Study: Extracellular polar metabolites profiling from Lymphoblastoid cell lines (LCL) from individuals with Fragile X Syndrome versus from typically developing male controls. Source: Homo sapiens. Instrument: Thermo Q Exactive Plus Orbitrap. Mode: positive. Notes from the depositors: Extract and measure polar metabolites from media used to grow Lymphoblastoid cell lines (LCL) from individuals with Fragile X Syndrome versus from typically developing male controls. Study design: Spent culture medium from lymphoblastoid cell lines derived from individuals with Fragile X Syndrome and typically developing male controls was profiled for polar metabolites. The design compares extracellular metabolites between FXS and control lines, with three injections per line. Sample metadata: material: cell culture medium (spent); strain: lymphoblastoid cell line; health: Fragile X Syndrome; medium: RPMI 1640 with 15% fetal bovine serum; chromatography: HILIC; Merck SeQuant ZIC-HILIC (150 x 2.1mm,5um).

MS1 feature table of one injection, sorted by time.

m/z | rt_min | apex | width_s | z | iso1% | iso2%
169.097 | 3.71 | 5.8e4 | 136 | - | - | -
99.075 | 3.71 | 4.8e4 | 73 | - | - | -
124.039 | 3.71 | 4.7e4 | 43 | - | - | -
188.107 | 3.71 | 4.4e4 | 36 | - | - | -
175.119 | 3.71 | 4.4e4 | 25 | - | - | -
100.087 | 3.71 | 4.3e4 | 52 | - | - | -
315.328 | 3.71 | 4.2e4 | 29 | - | - | -
177.102 | 3.71 | 3.9e4 | 19 | - | - | -
170.068 | 3.74 | 1.1e5 | 6 | - | - | -
103.087 | 3.74 | 8.1e4 | 13 | - | - | -
195.076 | 3.74 | 5.6e4 | 14 | - | - | -
165.139 | 3.74 | 5.6e4 | 82 | - | - | -
213.123 | 3.74 | 4.4e4 | 68 | - | - | -
113.060 | 3.74 | 4.4e4 | 28 | - | - | -
684.201 | 3.74 | 3.4e4 | 25 | - | - | -
120.056 | 3.76 | 1.2e5 | 14 | - | - | -
244.154 | 3.76 | 1.1e5 | 23 | - | - | -
162.102 | 3.76 | 6.5e4 | 54 | - | - | -
185.165 | 3.76 | 5.7e4 | 38 | - | - | -
420.331 | 3.76 | 5.6e4 | 42 | - | - | -
212.212 | 3.76 | 5.4e4 | 75 | - | - | -
113.082 | 3.76 | 4.3e4 | 83 | - | - | -
214.108 | 3.76 | 3.9e4 | 39 | - | - | -
139.018 | 3.76 | 2.6e4 | 12 | - | - | -
170.060 | 3.79 | 1.2e5 | 9 | - | - | -
170.153 | 3.79 | 9.5e4 | 12 | - | - | -
204.124 | 3.79 | 5.9e4 | 81 | - | - | -
99.067 | 3.79 | 5.6e4 | 39 | - | - | -
178.035 | 3.79 | 5.6e4 | 74 | - | - | -
160.133 | 3.79 | 4.9e4 | 33 | - | - | -
218.139 | 3.79 | 4.9e4 | 16 | - | - | -
358.233 | 3.79 | 4.8e4 | 116 | - | - | -
155.093 | 3.79 | 4.6e4 | 112 | - | - | -
285.180 | 3.79 | 3.9e4 | 12 | - | - | -
229.191 | 3.79 | 3.9e4 | 87 | - | - | -
152.118 | 3.79 | 3.6e4 | 30 | - | - | -
169.072 | 3.79 | 3.3e4 | 14 | - | - | -
347.140 | 3.81 | 1.4e5 | 10 | - | - | -
195.081 | 3.81 | 7.0e4 | 13 | - | - | -
429.278 | 3.81 | 4.8e4 | 20 | - | - | -
201.196 | 3.81 | 3.9e4 | 10 | - | - | -
174.131 | 3.81 | 3.8e4 | 26 | - | - | -
171.078 | 3.83 | 4.0e5 | 14 | - | - | -
271.074 | 3.83 | 2.7e5 | 23 | 1 | 16 | -
196.077 | 3.83 | 2.6e5 | 14 | - | - | -
230.247 | 3.83 | 2.1e5 | 26 | - | - | -
305.085 | 3.83 | 1.8e5 | 19 | - | - | -
144.927 | 3.83 | 1.5e5 | 32 | - | - | -
186.076 | 3.83 | 1.2e5 | 17 | - | - | -
153.077 | 3.83 | 8.1e4 | 43 | - | - | -
219.080 | 3.83 | 7.3e4 | 23 | - | - | -
107.061 | 3.83 | 6.6e4 | 77 | - | - | -
178.126 | 3.83 | 4.7e4 | 13 | - | - | -
119.090 | 3.83 | 4.6e4 | 22 | - | - | -
99.100 | 3.83 | 4.5e4 | 25 | - | - | -
234.185 | 3.83 | 4.5e4 | 16 | - | - | -
448.362 | 3.83 | 4.4e4 | 14 | - | - | -
200.128 | 3.83 | 4.4e4 | 52 | - | - | -
157.994 | 3.83 | 4.4e4 | 23 | - | - | -
89.073 | 3.83 | 3.6e4 | 12 | - | - | -
154.061 | 3.86 | 3.8e5 | 22 | - | - | -
142.086 | 3.86 | 2.8e5 | 22 | - | - | -
106.065 | 3.86 | 1.0e5 | 16 | - | - | -
242.113 | 3.86 | 9.7e4 | 35 | - | - | -
193.097 | 3.86 | 9.3e4 | 14 | - | - | -
212.103 | 3.86 | 8.5e4 | 20 | - | - | -
308.085 | 3.86 | 7.1e4 | 9 | - | - | -
206.117 | 3.86 | 6.8e4 | 29 | - | - | -
185.201 | 3.86 | 6.8e4 | 14 | - | - | -
198.017 | 3.86 | 6.7e4 | 95 | - | - | -
106.053 | 3.86 | 5.5e4 | 80 | - | - | -
160.984 | 3.86 | 4.4e4 | 77 | - | - | -
269.211 | 3.86 | 3.9e4 | 16 | - | - | -
141.085 | 3.86 | 3.3e4 | 6 | - | - | -
170.057 | 3.88 | 1.0e5 | 14 | - | - | -
286.103 | 3.88 | 1.0e5 | 16 | - | - | -
143.081 | 3.88 | 9.8e4 | 59 | - | - | -
147.055 | 3.88 | 5.9e4 | 14 | - | - | -
321.059 | 3.88 | 5.6e4 | 20 | - | - | -
117.960 | 3.88 | 5.6e4 | 36 | - | - | -
81.058 | 3.88 | 3.8e4 | 10 | - | - | -
167.081 | 3.91 | 1.8e5 | 37 | - | - | -
198.076 | 3.91 | 1.3e5 | 29 | - | - | -
120.102 | 3.91 | 1.2e5 | 27 | - | - | -
378.148 | 3.91 | 8.4e4 | 22 | - | - | -
152.078 | 3.91 | 8.0e4 | 17 | - | - | -
503.319 | 3.91 | 5.7e4 | 83 | - | - | -
121.076 | 3.91 | 5.3e4 | 16 | - | - | -
133.079 | 3.91 | 4.9e4 | 22 | - | - | -
169.061 | 3.91 | 4.8e4 | 35 | - | - | -
196.108 | 3.91 | 4.4e4 | 12 | - | - | -
131.081 | 3.91 | 3.4e4 | 10 | - | - | -
122.060 | 3.93 | 1.6e5 | 17 | - | - | -
399.127 | 3.93 | 1.1e5 | 19 | - | - | -
132.056 | 3.93 | 6.1e4 | 37 | - | - | -
369.427 | 3.93 | 3.6e4 | 16 | - | - | -
188.107 | 3.93 | 3.5e4 | 27 | - | - | -
93.041 | 3.93 | 3.5e4 | 9 | - | - | -
206.081 | 3.95 | 5.5e4 | 17 | - | - | -
170.154 | 3.95 | 5.0e4 | 26 | - | - | -
